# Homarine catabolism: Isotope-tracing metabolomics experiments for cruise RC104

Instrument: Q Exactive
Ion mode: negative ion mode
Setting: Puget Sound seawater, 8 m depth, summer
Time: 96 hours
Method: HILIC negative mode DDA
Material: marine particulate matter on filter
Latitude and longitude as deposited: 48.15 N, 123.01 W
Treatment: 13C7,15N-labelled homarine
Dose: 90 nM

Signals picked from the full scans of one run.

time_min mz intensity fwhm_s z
16.35 120.0554 1.6e5 37 -
16.35 118.0398 1.1e5 25 -
16.38 116.9272 1.5e5 106 -
16.38 214.0806 1.2e5 19 -
16.42 61.0005 1.2e5 9 -
16.59 83.0237 5.3e5 37 1
16.59 91.0288 3.6e5 60 -
16.59 92.0241 2.0e5 28 -
16.59 145.0508 2.0e5 25 -
16.59 131.0351 1.2e5 20 -
16.59 134.0348 1.2e5 38 -
16.59 65.0132 1.2e5 24 -
16.59 163.0615 1.2e5 38 -
16.59 123.0551 1.1e5 48 -
16.60 68.0128 1.4e5 24 -
16.60 214.0806 1.3e5 19 -
16.60 107.0238 1.2e5 25 -
16.60 61.1149 1.1e5 16 -
16.63 61.0004 1.2e5 9 -
16.67 61.9870 1.1e6 49 -
16.77 105.0445 1.3e5 9 -
16.80 106.0397 2.0e6 60 1
16.80 107.0350 5.1e5 9 -
16.80 132.0555 2.9e5 9 -
16.80 122.0347 1.6e5 8 -
16.80 136.0504 1.6e5 13 -
16.80 148.0505 1.4e5 38 -
16.80 61.0004 1.1e5 7 -
16.90 214.0806 1.1e5 12 -
17.03 145.0508 1.3e5 10 -
17.07 61.9870 9.5e5 10 -
17.11 61.0168 1.1e5 10 -
17.22 61.0006 1.1e5 24 -
17.30 98.9655 1.3e5 58 -
17.32 214.0808 1.2e5 21 -
17.44 76.9900 2.4e5 87 -
17.46 145.0508 1.5e5 9 -
17.50 61.0004 1.2e5 22 -
17.53 214.0805 1.3e5 21 -
17.78 61.0167 1.2e5 10 -
17.90 61.9870 1.0e6 49 -
17.90 214.0809 1.3e5 20 -
17.92 61.0168 1.5e5 11 -
17.92 61.0006 1.2e5 10 -
17.94 145.0508 1.6e5 10 1
17.96 122.0347 1.2e5 10 -
17.98 214.0805 1.1e5 17 -
18.07 61.9870 9.3e5 18 -
18.08 61.0005 1.3e5 14 -
18.13 75.9933 2.0e5 202 1
18.13 145.0508 1.2e5 8 -
18.26 61.0168 1.2e5 6 -
18.26 214.0807 1.2e5 21 -
18.26 145.0508 1.2e5 5 -
18.33 61.9870 9.6e5 36 -
18.34 61.0006 1.2e5 9 -
18.36 98.9655 1.1e5 22 -
18.41 110.0347 1.2e5 17 -
18.47 61.0171 1.1e5 10 -
18.50 145.0508 1.8e5 17 -
18.58 96.9587 2.2e6 5 -
18.58 136.9388 1.3e5 5 -
18.60 214.0808 1.2e5 23 1
18.67 145.0508 1.2e5 7 -
18.74 76.9900 2.4e5 60 -
18.77 96.9587 2.9e5 5 -
18.79 145.0508 1.9e5 7 1
18.83 61.0004 1.2e5 10 -
18.83 131.0351 1.1e5 9 -
18.88 61.9952 1.5e6 4 -
18.93 214.0808 1.3e5 11 -
18.98 61.0006 1.1e5 17 -
19.07 96.9587 2.4e6 5 -
19.07 118.9407 1.4e5 7 -
19.07 136.9388 1.1e5 5 -
19.11 214.0808 1.2e5 15 -
19.24 94.9917 2.4e5 46 -
19.28 61.0005 1.1e5 20 -
19.32 61.9870 8.4e5 9 -
19.35 214.0809 1.3e5 13 -
19.43 61.9870 8.9e5 9 -
19.43 173.1034 1.9e5 44 -
19.45 132.0555 2.8e5 101 -
19.45 145.0508 2.1e5 24 -
19.58 61.0169 1.3e5 9 -
19.73 61.0006 1.4e5 37 -
19.74 61.9870 8.2e5 45 -
19.79 61.9951 1.8e6 85 -
19.79 61.0167 1.3e5 14 -
19.79 214.0808 1.3e5 9 -
19.81 62.9960 1.6e6 275 -
19.81 94.9917 2.8e5 41 -
19.83 61.0004 1.2e5 5 -
19.85 131.0351 1.4e5 10 -
19.85 118.0398 1.3e5 13 -
19.94 214.0806 1.2e5 7 -
20.00 214.0803 1.3e5 8 -
20.05 131.0351 1.2e5 11 -
20.07 61.0169 1.1e5 6 -
20.10 61.0004 1.1e5 10 -
